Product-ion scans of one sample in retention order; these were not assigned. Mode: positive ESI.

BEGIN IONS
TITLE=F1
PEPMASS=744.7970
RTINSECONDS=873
663.3853 100
664.3553 38
607.2703 12
665.3364 8
608.3406 5
END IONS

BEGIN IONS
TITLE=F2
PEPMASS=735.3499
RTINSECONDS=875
653.3575 100
654.3353 71
655.3222 17
733.5148 10
533.1993 8
731.4583 6
501.1247 5
635.3281 5
520.2595 4
534.2468 4
650.5225 3
677.4280 3
726.9589 3
519.2448 3
517.1588 2
324.8664 2
732.3040 2
END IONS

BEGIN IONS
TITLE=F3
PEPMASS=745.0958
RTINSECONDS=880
663.3784 100
664.3813 79
665.4221 22
607.3153 15
675.2473 12
676.4218 10
608.3802 5
726.3055 5
663.9073 5
743.5765 5
608.1337 3
666.2975 3
609.2885 2
END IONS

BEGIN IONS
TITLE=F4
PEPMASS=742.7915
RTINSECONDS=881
663.3589 100
664.3431 33
607.2516 18
608.2843 13
675.3480 4
END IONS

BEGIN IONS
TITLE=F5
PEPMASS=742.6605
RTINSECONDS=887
663.3721 100
664.3804 31
607.2467 13
608.2623 9
675.3733 4
END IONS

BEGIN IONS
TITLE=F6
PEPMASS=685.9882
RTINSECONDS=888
603.5789 100
515.2004 72
502.2406 60
421.0312 51
605.2858 47
596.2715 39
346.8965 25
248.9905 21
603.0979 20
407.9904 19
382.0842 18
667.5841 18
349.9905 17
586.1782 16
581.2391 16
317.0516 14
624.3655 14
456.0831 13
616.6138 13
545.3040 12
684.3008 11
294.9601 11
527.3698 11
655.6456 11
420.0516 10
513.2369 9
542.0824 9
648.4585 7
END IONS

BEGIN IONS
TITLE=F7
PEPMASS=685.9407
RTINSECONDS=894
429.1042 100
411.0848 80
667.6489 80
351.0530 63
555.2717 57
619.4279 54
422.1473 50
666.6786 50
558.3345 40
669.6180 39
586.3031 36
418.9280 31
272.9605 31
505.3044 31
584.7091 30
606.7157 28
599.1781 27
404.2401 26
684.2719 21
515.3325 18
585.1793 14
282.0835 13
617.4334 13
430.9901 12
489.3021 10
349.0482 7
598.1425 6
588.4614 6
END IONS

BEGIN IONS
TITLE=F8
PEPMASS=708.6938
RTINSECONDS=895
663.3490 100
664.3325 32
607.2910 29
608.3315 12
641.4288 9
665.3736 6
661.9018 3
551.1527 3
553.1860 3
663.8255 2
671.4284 2
641.5658 2
663.9742 2
END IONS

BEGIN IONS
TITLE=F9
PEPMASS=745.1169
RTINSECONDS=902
664.4128 100
663.3516 43
664.1129 18
665.2580 18
665.4986 8
505.2770 7
661.2142 7
607.4044 7
677.2721 7
608.2266 7
660.9614 5
284.9905 5
462.9598 4
334.2097 4
544.1779 3
676.3972 3
662.8031 3
591.3427 3
464.0225 3
693.4326 3
360.8657 3
667.1922 3
687.2407 2
739.4593 2
474.9915 2
681.4280 2
743.1463 2
END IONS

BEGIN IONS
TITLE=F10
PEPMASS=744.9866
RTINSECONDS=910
664.4019 100
663.3764 68
667.3740 23
665.3754 20
607.2009 12
585.4594 8
660.2356 6
743.3296 5
609.5540 5
682.9604 5
411.9286 5
663.7934 4
622.2715 4
661.2551 4
608.2811 4
664.9386 4
675.3975 3
601.3029 3
386.1161 3
543.1471 3
573.1467 3
529.1469 3
662.1802 3
709.3340 3
610.3041 3
518.2407 2
727.4900 2
697.4590 2
END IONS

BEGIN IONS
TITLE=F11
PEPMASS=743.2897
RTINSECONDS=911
663.3630 100
664.3436 35
608.2965 12
665.2484 9
607.1994 8
665.4190 5
601.4801 3
662.9293 3
741.5661 3
725.2093 3
609.1904 2
521.1472 2
END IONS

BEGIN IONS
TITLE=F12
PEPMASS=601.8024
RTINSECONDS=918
349.0350 100
421.9910 17
583.2115 16
349.9593 13
351.9904 10
339.1782 9
560.3658 9
471.1473 8
545.3347 6
584.4307 6
584.8397 4
546.4351 3
END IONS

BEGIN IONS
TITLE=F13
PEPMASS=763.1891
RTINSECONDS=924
681.3290 100
529.2810 85
547.2458 49
530.2087 35
413.1693 33
682.3282 24
548.2332 21
682.0736 15
545.2700 10
414.1916 10
549.1646 8
683.3030 8
531.2808 7
397.0250 7
543.1965 5
412.7903 5
663.3490 4
546.7325 4
758.4818 3
664.2944 3
759.5189 3
681.8016 3
684.0844 3
680.5230 3
561.0116 3
561.2938 2
676.3031 2
546.4331 2
END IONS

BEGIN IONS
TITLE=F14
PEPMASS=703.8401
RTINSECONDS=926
388.9648 100
569.1830 83
685.2622 67
477.1261 28
419.0158 27
628.5234 26
674.3071 25
284.8500 24
623.0540 22
389.9025 22
350.0356 20
531.0846 19
621.1340 18
573.3191 17
234.9596 17
322.0844 16
576.1786 16
503.3341 16
675.6176 15
685.4203 15
354.1785 15
530.3344 14
428.8351 13
557.2725 13
635.3034 13
644.3970 12
672.5217 12
330.2098 12
END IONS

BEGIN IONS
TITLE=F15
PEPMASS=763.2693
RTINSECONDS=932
682.3596 100
547.1017 81
683.2945 48
530.1349 47
680.5472 44
639.3045 43
681.6611 35
641.3969 35
747.3105 35
548.1862 33
547.3778 33
683.0267 32
543.3343 29
640.5845 29
719.3569 29
622.3322 27
746.1826 26
431.0217 24
251.8032 23
349.8970 22
682.5721 22
502.8366 21
529.4282 20
673.3339 20
623.3030 19
717.4910 16
414.0842 16
327.0527 16
END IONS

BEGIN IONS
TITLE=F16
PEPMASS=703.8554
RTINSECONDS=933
621.3138 100
624.0852 74
503.0955 44
482.2943 41
349.9774 36
315.9288 31
343.0598 30
448.1779 30
572.1167 29
569.2723 29
686.3095 28
534.1478 27
685.4153 25
249.9905 24
577.4602 23
588.2723 22
418.8872 20
517.1681 18
318.9906 18
563.4255 16
488.0533 16
562.3967 16
425.9905 16
672.3931 16
617.2410 16
509.1473 15
390.9594 12
283.1259 12
END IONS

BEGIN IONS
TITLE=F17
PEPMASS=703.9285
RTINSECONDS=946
569.2306 100
419.0176 67
570.2943 34
621.2764 27
262.9744 23
284.9416 13
419.9834 12
685.3010 10
685.4607 8
622.2557 7
621.4677 7
571.2968 5
462.2092 4
576.4688 4
362.0549 4
257.0216 4
348.9721 3
452.2708 3
667.4910 3
421.2115 3
406.1938 3
525.1280 3
641.1176 3
382.1485 2
363.0218 2
285.8655 2
489.2095 2
END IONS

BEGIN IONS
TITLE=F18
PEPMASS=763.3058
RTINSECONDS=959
682.3399 100
683.4297 28
562.0854 19
681.3682 15
485.1469 10
674.5529 8
684.4902 7
761.7092 7
663.2284 6
547.2123 5
252.0845 5
662.9004 4
548.0947 4
546.1162 4
621.3654 3
719.6151 3
701.5527 3
561.2094 3
693.7421 2
682.8741 2
END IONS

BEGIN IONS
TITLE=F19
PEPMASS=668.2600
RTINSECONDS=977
587.3141 100
586.3544 60
588.3885 40
565.2404 7
593.0222 7
589.2725 6
610.3352 5
302.9278 4
666.1780 4
577.3962 3
587.6378 3
598.1789 3
585.3351 2
597.2100 2
621.2721 2
END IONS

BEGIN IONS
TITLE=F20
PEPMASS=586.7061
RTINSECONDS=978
530.1809 100
475.1180 62
474.1851 42
531.1235 28
311.0221 28
530.3121 27
531.2702 13
471.1787 13
531.4780 10
276.1160 10
539.6284 10
532.1465 7
530.5334 6
312.1771 3
END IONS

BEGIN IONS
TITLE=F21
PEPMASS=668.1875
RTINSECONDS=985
587.3418 100
586.3337 52
588.3013 23
634.1470 17
340.3974 15
282.9903 11
639.2720 10
331.0530 10
589.2800 8
517.0829 7
342.0839 7
648.4916 6
589.4282 6
554.1140 5
469.1457 5
311.1462 4
309.1144 4
623.2714 4
584.4279 3
622.4577 3
END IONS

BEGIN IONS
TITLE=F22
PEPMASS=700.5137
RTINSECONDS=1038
682.6141 100
680.5907 41
681.6854 40
683.6244 36
646.5611 14
665.6099 13
644.5225 10
664.5663 9
684.8991 7
634.5230 7
684.4901 7
620.2725 6
666.5725 5
264.0844 5
664.8105 4
297.0843 4
456.2718 4
328.0218 4
366.0862 4
618.5537 4
248.0212 4
314.1155 4
662.5745 4
401.2407 3
338.1158 3
283.1780 3
408.1467 3
282.2241 3
END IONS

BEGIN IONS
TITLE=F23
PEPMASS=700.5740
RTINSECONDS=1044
682.6004 100
683.6442 41
681.6698 14
680.6878 7
645.4910 5
664.5789 5
684.4382 4
665.7970 4
420.2093 4
647.5964 4
663.3653 4
601.5842 3
282.1465 3
683.1683 3
664.2104 2
648.4178 2
666.5213 2
646.7114 2
END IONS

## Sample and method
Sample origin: Fungi
MS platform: amaZon X
Preparation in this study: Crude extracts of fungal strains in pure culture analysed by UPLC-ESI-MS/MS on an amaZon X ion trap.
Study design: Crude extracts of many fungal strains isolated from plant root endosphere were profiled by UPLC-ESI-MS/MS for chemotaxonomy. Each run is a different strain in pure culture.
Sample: method: UPLC-ESI-MS/MS, amaZon X; material: crude extract of pure fungal culture; setting: root endosphere isolate
Dataset: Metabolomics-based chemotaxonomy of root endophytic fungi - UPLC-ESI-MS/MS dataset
